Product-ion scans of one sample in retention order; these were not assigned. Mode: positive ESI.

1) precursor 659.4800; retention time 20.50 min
strong (>30%): 303.2295 321.2416
medium (5-30%): 81.0688 177.1286 275.2419 285.2176 287.2329 304.2359 322.2439 605.4551 623.4620 624.4690 641.4709
weak (<5%): 97.0971 133.1162 135.0723 145.1031 159.1384 161.1321 245.1987 257.2179 275.3426 276.2471 277.2256 286.2177 301.2152 305.2412 339.2621 587.4153 607.4490

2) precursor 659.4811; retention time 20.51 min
strong (>30%): 303.2294 304.2327 321.2431
medium (5-30%): 257.2233 267.2275 275.2361 285.2176 322.2404 605.4471 605.5131 623.4709 641.4769
weak (<5%): 119.0803 123.1405 161.1337 175.1429 176.1133 205.1587 233.2457 286.2349 319.2498 320.2216 541.4082 587.5097 589.4484 606.4577 624.4520 642.4563

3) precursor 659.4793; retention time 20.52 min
strong (>30%): 303.2300 321.2388
medium (5-30%): 147.1241 159.1239 177.1239 231.1820 275.2358 285.2216 286.2586 304.2313 305.2346 319.2281 322.2452 577.4493 605.4568 607.4632 623.4695 624.4794
weak (<5%): 109.1004 151.1212 161.1454 163.1399 223.1637 243.2250 257.2186 273.2189 276.2418 301.2114 320.2213 588.6212 595.4814 624.5647 625.4622 641.4713

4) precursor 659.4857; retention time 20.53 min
strong (>30%): 303.2320 321.2437
medium (5-30%): 81.0661 177.1255 207.1427 257.2132 257.2527 275.2271 285.2232 286.2295 303.3233 304.2298 305.2457 319.2271 322.2467 323.3112 605.4495 607.4456 623.4790 624.4666 641.5037
weak (<5%): 97.1002 163.1469 201.1848 231.2083 276.2276 304.3112 444.3875

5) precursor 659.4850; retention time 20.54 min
strong (>30%): 303.2305 321.2419
medium (5-30%): 231.2598 257.2236 275.2383 285.2227 286.2567 304.2247 305.2127 322.2437 605.5047 623.4604 624.4664 641.4632
weak (<5%): 69.0718 81.0686 148.1124 149.0940 205.1495 231.2163 245.1858 247.2445 267.2194 269.2391 283.2854 301.2032 319.2386 320.2198 321.3946 488.3877 605.4628 640.4632 642.4819

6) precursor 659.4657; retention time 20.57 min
strong (>30%): 303.2297 321.2453
medium (5-30%): 93.0752 105.0795 257.2238 267.2123 275.2314 285.2170 285.2859 286.2191 304.2354 322.2505 587.4489 605.4508 606.4564 623.4798 624.4631 641.5031 642.4658
weak (<5%): 133.1012 135.1168 147.1145 177.1308 188.1550 275.3025 276.2480 286.2584 287.2368 301.1530 315.8371 319.2479 323.2455 371.2939

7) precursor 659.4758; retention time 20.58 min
strong (>30%): 303.2320 321.2376
medium (5-30%): 81.0678 203.1702 257.2278 258.2260 267.2110 275.2386 285.2185 304.2350 322.2381 595.4708 605.4476 623.4521 641.5049
weak (<5%): 105.0685 119.0880 139.1051 143.1086 145.0957 175.1128 176.1371 265.1870 276.3314 301.2134 303.0549 305.2441 319.2334 322.9471 323.2582 476.8924 563.4197 624.4744 625.4495 641.4420

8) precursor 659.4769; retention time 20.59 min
strong (>30%): 303.2299 321.2367
medium (5-30%): 159.1164 257.2208 267.2086 275.2404 285.2264 304.2397 319.2158 322.2555 606.4771 623.4606 641.5042
weak (<5%): 81.0721 147.1128 161.1269 166.1196 175.1130 177.1252 203.1190 207.1318 209.1757 213.1683 240.1722 276.2426 277.2522 301.1859 305.2362 310.2261 500.3489 564.4567 605.5157 624.4614 624.5767 626.5008 642.5123

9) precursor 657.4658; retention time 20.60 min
strong (>30%): 303.2300 321.2445
medium (5-30%): 119.0988 187.1547 205.1544 211.1558 257.2252 267.2047 275.2337 276.2455 285.2198 304.2415 317.1915 319.2227 322.2368 337.2475 623.4045 623.4531 623.5016 641.4899
weak (<5%): 123.0790 213.1566 283.2029 286.2196 289.2860 293.2207 299.2005 301.2280 318.2191 605.4477 624.4508 640.4453

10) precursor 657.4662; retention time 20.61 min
strong (>30%): 303.2300 321.2435
medium (5-30%): 109.0977 119.0849 121.0728 147.1257 175.1139 203.1479 230.2185 257.2227 267.2162 275.2364 285.2198 286.2344 287.2323 301.1763 301.2258 304.2319 317.2107 319.2239 320.2173 322.2662 337.2430 362.8517 605.4605 623.4532 639.4640 641.4615
weak (<5%): 161.1371 556.9811

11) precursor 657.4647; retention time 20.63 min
strong (>30%): 303.2333 321.2408
medium (5-30%): 257.2248 275.2418 277.2090 285.2248 301.2160 304.2350 319.2281 320.2313 322.2468 371.2739 575.4585 605.4612 623.4670 641.5071
weak (<5%): 241.1443 286.2231 291.2245 292.2386 317.2064 624.4673 640.4189

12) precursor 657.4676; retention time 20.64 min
strong (>30%): 303.2334 319.2215 321.2482
medium (5-30%): 119.0820 200.1416 205.1569 211.1421 257.2211 275.2356 276.2372 278.2274 285.2251 291.2390 292.2629 301.2092 304.2374 307.2101 319.3577 320.2213 322.2454 337.3066 544.2369 557.5212 605.4658 621.4348 623.4618 641.5067
weak (<5%): 191.1546 523.4376

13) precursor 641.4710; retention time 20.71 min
strong (>30%): 623.4676 641.4720
medium (5-30%): 256.2122 277.1976 283.2096 301.2160 302.2217 303.2261 319.2304 595.4608 605.4366 606.4657 607.4849 623.5690 624.4691 625.4879
weak (<5%): 127.1082 229.1587 263.2182 269.1842 271.1738 275.2471 304.2334 305.2474 317.2244 321.2448 442.3334 569.4100 587.4464 596.4631 603.3890

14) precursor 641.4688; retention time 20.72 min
strong (>30%): 301.2145 303.2306 605.4570 606.4529 623.4670 624.4616
medium (5-30%): 97.0700 109.0945 151.1604 159.1161 161.1368 175.1270 214.2046 215.1840 219.2294 221.1601 249.1800 255.2089 277.2182 283.1989 302.2255 305.2504 319.2124 320.2341 321.2547 550.4910 569.4383 577.4740 578.4724 587.4257 587.4888 588.4265 589.4203 595.4691 596.4513 625.4987

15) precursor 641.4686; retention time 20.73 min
strong (>30%): 301.2168 302.2156 605.4576 623.4649 624.4652
medium (5-30%): 109.0984 151.1101 157.0999 159.1219 161.1091 175.1309 203.1976 223.2165 229.1814 261.2111 265.2216 267.1952 273.2153 275.2214 283.2063 287.2269 303.2258 304.2313 305.2521 339.2302 377.2961 479.3853 577.4751 578.4634 587.4599 595.4639 595.5470 596.4706 606.4682 624.5464 625.4541

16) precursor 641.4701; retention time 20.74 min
strong (>30%): 605.4545 623.4595 641.4732
medium (5-30%): 143.1014 159.1076 175.1168 265.1892 283.2034 301.2150 302.2166 303.2287 319.2291 577.4551 595.4679 606.4560 624.4687
weak (<5%): 95.0837 131.0881 185.1371 191.2130 227.1880 255.2128 277.3096 285.2192 305.2029 315.2222 321.2357 363.2226 397.3880 467.3590 475.3840 559.4634 587.4264 587.4727 596.5185 625.4739

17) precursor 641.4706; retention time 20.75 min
strong (>30%): 623.4564 641.4741
medium (5-30%): 275.2297 283.2010 301.2147 302.2132 303.2246 319.2217 577.4620 595.4620 605.4545 606.4556 607.4893 624.4708 624.5731
weak (<5%): 103.0697 145.1436 159.1163 185.1307 251.2066 255.2142 257.2296 259.2275 265.1930 271.2359 277.2466 285.2285 305.2439 321.2433 559.4615 570.4922 578.4528 587.4588 588.4691 609.4916 623.6373

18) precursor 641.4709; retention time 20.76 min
strong (>30%): 623.4672 641.4730
medium (5-30%): 159.1205 283.2047 301.2174 303.2285 305.2397 317.2057 319.2267 479.3460 577.4609 587.4470 595.4751 605.4578 605.5743 606.4535 624.4557
weak (<5%): 95.0877 137.1290 203.1397 215.1787 251.1619 265.1574 275.2376 293.2550 302.2250 303.2910 327.3291 381.2891 476.3534 557.6033 578.4646 588.4636 607.4809 622.4464 625.4772

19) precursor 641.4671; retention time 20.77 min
strong (>30%): 623.4554 641.4688
medium (5-30%): 175.1143 215.1706 237.2141 285.2232 301.2133 302.2256 303.2332 305.2536 319.2216 559.4519 577.4597 578.4681 587.4557 595.4858 596.4512 605.4573 606.4589 624.4686 625.4751
weak (<5%): 97.0944 107.0936 133.1015 147.1171 150.1156 159.1078 179.1393 181.1578 273.2734 283.2090 284.2138 321.2410 588.4711 607.4590 607.5605

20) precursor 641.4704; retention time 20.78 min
strong (>30%): 301.2176 605.4593 623.4664 641.4744
medium (5-30%): 135.1064 161.1420 211.1617 255.2206 302.2078 303.2320 305.2486 313.2469 319.2502 573.4434 577.4305 587.4423 588.4548 595.4272 595.4833 606.4465 624.4752 625.4467
weak (<5%): 125.0912 151.1477 193.1530 275.2243 296.2450 304.2292 306.2559 327.2365 351.2753 607.4456 622.4833 625.5494

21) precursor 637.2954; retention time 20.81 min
strong (>30%): 581.2442 582.2468 637.3007
medium (5-30%): 176.1573 191.1399 217.2004 257.2105 275.2303 291.1293 317.2069 371.2715 393.0842 470.1146 525.1692 526.1755 575.4346 575.5262 582.3265 583.2525 621.4614

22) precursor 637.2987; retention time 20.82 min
strong (>30%): 581.2399 637.3058
medium (5-30%): 149.1382 337.0166 393.0825 525.1859 582.2322 583.2523
weak (<5%): 163.9457 177.1331 229.0767 237.1961 291.2028 291.2698 298.2794 299.2323 301.2303 303.2338 345.2905 526.2165 526.2801 529.4474 529.6038 533.3342 557.4437 559.4588 577.4827 599.4370

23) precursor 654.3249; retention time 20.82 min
strong (>30%): 637.3058 638.3089
medium (5-30%): 319.2228 581.2376 582.2338 639.3188 639.3657
weak (<5%): 205.1653 275.1539 279.1664 301.2102 302.2139 303.2203

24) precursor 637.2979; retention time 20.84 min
strong (>30%): 581.2385 637.3046
medium (5-30%): 393.0808 525.1686 577.4424 581.3902 582.2639 583.2419
weak (<5%): 91.0544 185.1383 241.1911 255.2206 261.1969 299.2002 301.2130 303.2298 526.1807 575.4489 581.6025 581.9108

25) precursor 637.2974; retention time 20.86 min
strong (>30%): 581.2408 637.3051
medium (5-30%): 175.1741 393.0918 525.1849 581.3766 582.2266 583.2720
weak (<5%): 117.0632 394.1430 580.5797

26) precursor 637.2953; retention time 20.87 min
strong (>30%): 581.2455 582.2437
medium (5-30%): 175.1153 189.1233 292.3178 297.1631 299.1718 303.2250 337.0181 393.0813 525.1639 526.1689 529.5708 581.4219 583.2564

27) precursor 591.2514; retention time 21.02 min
strong (>30%): 99.0633 159.1184 297.2283

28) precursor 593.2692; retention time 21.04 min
strong (>30%): 591.2547 593.2701
medium (5-30%): 251.1802
weak (<5%): 303.2310 525.2706

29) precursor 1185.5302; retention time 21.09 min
strong (>30%): 593.2747 594.2706
medium (5-30%): 592.2593 595.2947
weak (<5%): 308.2709 592.3295 668.0060

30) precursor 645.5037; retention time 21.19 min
strong (>30%): 303.2289 321.2440
medium (5-30%): 121.0971 159.1185 161.1335 173.1578 177.1368 177.1741 189.1655 245.2229 267.1910 271.2429 275.2445 285.2201 287.2341 289.2670 290.2487 304.2339 307.2576 308.2663 322.2392 324.2684 609.4947 628.4794
weak (<5%): 175.1160

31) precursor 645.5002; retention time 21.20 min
strong (>30%): 303.2293 304.2322 321.2427
medium (5-30%): 107.0755 127.1066 147.1236 150.1735 161.1349 165.1615 177.1327 179.1410 202.1535 203.1836 228.1613 257.2250 271.2430 273.1986 275.2377 285.2248 289.2479 290.2543 291.2172 307.2632 308.2592 322.2470 323.2232 323.2728 609.4820 610.4767 611.4457 627.4841 627.6174 628.5147

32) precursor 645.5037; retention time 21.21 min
strong (>30%): 303.2314 307.2610 321.2452
medium (5-30%): 135.1145 149.9821 161.1320 257.2214 271.2405 275.2424 276.2485 285.2180 289.2480 304.2346 308.2680 322.2406 325.2707 609.4742 627.5040
weak (<5%): 148.1474 159.1127 163.1497 272.2310 290.2607 291.1858 301.2078 305.2385 335.2053 378.2062 610.4807 626.4508 643.4742

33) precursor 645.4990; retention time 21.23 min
strong (>30%): 303.2309 321.2416
medium (5-30%): 149.1317 177.1320 271.2394 275.2316 285.2184 289.2535 304.2360 307.2590 322.2400 609.4816
weak (<5%): 119.0843 121.0932 123.1168 159.1192 161.1340 165.1161 213.1592 215.1847 221.1965 227.1855 267.2015 272.2516 285.2748 286.2242 290.2941 305.2374 308.2695 325.3286 610.4949 610.5736 627.5007 627.5567 628.5853

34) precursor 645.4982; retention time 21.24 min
strong (>30%): 303.2299 321.2423
medium (5-30%): 109.0993 147.1133 161.1283 271.2421 275.2322 285.2160 289.2482 290.2543 304.2350 307.2625 308.2686 322.2390 627.4836 645.5018
weak (<5%): 81.0682 125.1585 159.1145 163.1404 179.1308 205.1625 213.1624 231.1796 233.1710 257.2269 259.1617 268.2239 272.2404 276.2355 286.2227 305.2603 327.2774 609.5091 611.4398 611.8149

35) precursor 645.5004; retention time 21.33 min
strong (>30%): 303.2303 307.2638 321.2391
medium (5-30%): 162.1293 257.2229 267.2058 271.2367 275.2316 285.2233 289.2462 290.2619 304.2376 322.2459 609.4732 609.5232 627.5221 628.4838
weak (<5%): 81.0734 135.1080 149.1301 159.1445 189.1823 197.1675 213.1723 216.1764 219.1695 227.1889 286.2862 287.2760 303.3674 497.3585 565.5732 591.4775 599.2157 629.4999

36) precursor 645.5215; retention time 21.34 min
strong (>30%): 303.2292 321.2424
medium (5-30%): 81.0651 97.0668 133.1011 163.1269 271.2384 275.2298 285.2252 286.2650 289.2514 290.2581 304.2361 305.2461 307.2582 322.2440 325.2739 609.4709 627.4880
weak (<5%): 83.0858 97.0989 182.1510 192.0203 203.1771 213.1693 231.1598 249.2384 276.2374 291.2281 308.2624 323.2421 324.2786 609.6247 610.4861 628.5007 645.5221

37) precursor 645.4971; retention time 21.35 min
strong (>30%): 303.2297 321.2385
medium (5-30%): 161.1362 267.2036 271.2413 275.2311 276.2389 285.2160 286.2251 289.2524 304.2304 304.2868 307.2599 308.2712 322.2466 609.4861 627.5002 628.4823
weak (<5%): 91.0506 119.0842 123.1156 147.1119 159.1164 173.1223 193.1563 203.1735 205.1748 213.1598 215.1742 231.2094 272.2321 291.1940 291.2492 305.2560 610.4851 635.3265

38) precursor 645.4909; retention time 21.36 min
strong (>30%): 303.2321 304.2329 307.2613 321.2450
medium (5-30%): 81.0691 121.1100 125.0985 135.0832 135.1177 161.1286 162.1411 193.1680 205.1451 213.1553 257.2315 271.2443 275.2427 276.2651 285.2166 289.2532 290.2509 305.2401 308.2622 322.2535 323.2528 627.4861 628.4949
weak (<5%): 177.1239 179.1730 201.1606 232.2273 273.3299 289.3398 426.6659 608.4159 627.4526

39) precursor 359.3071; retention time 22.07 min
strong (>30%): 71.0852 81.0694 83.0849 85.1005 95.0865 97.1008 109.1026
medium (5-30%): 57.0714 67.0534 69.0690 72.0874 96.0883 99.1180 111.1153 113.1339 123.1189 124.1125 125.1328 137.1331 151.1479 267.2634 268.2782 285.2772 286.2726 303.3055 341.3041 342.3135
weak (<5%): 82.0721 84.0886 86.1109 95.1183 103.0789 112.1394 138.1396 193.1978 273.0435

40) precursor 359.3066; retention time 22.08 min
strong (>30%): 71.0842 81.0688 83.0851 85.1010 95.0866 97.1009 109.1009
medium (5-30%): 67.0528 69.0693 72.0881 75.0423 86.1075 96.0852 99.1163 111.1192 113.1356 123.1154 127.1467 137.1325 169.1913 179.1838 267.2689 285.2735 341.3017
weak (<5%): 89.0690 110.1044 113.0947 115.0766 125.1289 151.1471 165.1658 249.2598 286.2926

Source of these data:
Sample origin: Eremophila verticillata
Acquired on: micrOTOF-Q II
Sample: setting: southwestern temperate; phylogenetic clade: h3; material: leaf extract
Project: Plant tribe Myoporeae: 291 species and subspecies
